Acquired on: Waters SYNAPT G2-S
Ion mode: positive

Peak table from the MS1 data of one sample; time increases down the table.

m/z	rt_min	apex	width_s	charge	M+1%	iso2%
410.020	1.61	2.4e2	1	-	-	-
83.013	1.64	2.6e2	9	-	-	-
128.969	1.64	2.8e2	1	-	-	-
183.125	1.65	2.3e2	3	-	-	-
256.973	1.67	3.7e2	1	-	-	-
165.019	1.68	2.7e2	1	-	-	-
150.126	1.70	2.5e2	2	-	-	-
128.969	1.70	2.3e2	5	-	-	-
140.017	1.73	3.0e2	3	-	-	-
194.130	1.74	5.4e2	7	-	-	-
280.109	1.78	3.3e2	2	-	-	-
111.108	1.78	3.2e2	1	-	-	-
256.972	1.79	3.2e2	3	-	-	-
149.038	1.79	2.4e2	3	-	-	-
150.128	1.81	2.7e2	1	-	-	-
83.014	1.81	2.7e2	3	-	-	-
140.016	1.81	2.4e2	3	-	-	-
124.039	1.84	3.1e2	2	-	-	-
150.127	1.85	3.1e2	1	-	-	-
128.968	1.85	3.1e2	1	-	-	-
171.162	1.85	3.0e2	1	-	-	-
384.562	1.86	2.7e2	2	-	-	-
111.108	1.86	2.2e2	2	-	-	-
385.063	1.87	2.4e2	1	-	-	-
136.077	1.88	3.6e2	1	-	-	-
428.031	1.88	3.9e2	2	-	-	-
140.018	1.88	2.4e2	5	-	-	-
384.562	1.91	2.8e2	3	-	-	-
256.972	1.94	3.3e2	3	-	-	-
428.028	1.96	4.1e2	5	-	-	-
83.013	1.96	2.4e2	2	-	-	-
83.014	1.97	3.0e2	2	-	-	-
136.077	1.97	3.3e2	2	-	-	-
150.128	1.98	2.7e2	3	-	-	-
170.142	1.98	2.3e2	1	-	-	-
149.038	1.99	2.5e2	1	-	-	-
194.129	2.00	4.5e2	5	-	-	-
384.560	2.01	3.2e2	2	-	-	-
428.027	2.01	3.5e2	2	-	-	-
140.017	2.02	3.0e2	1	-	-	-
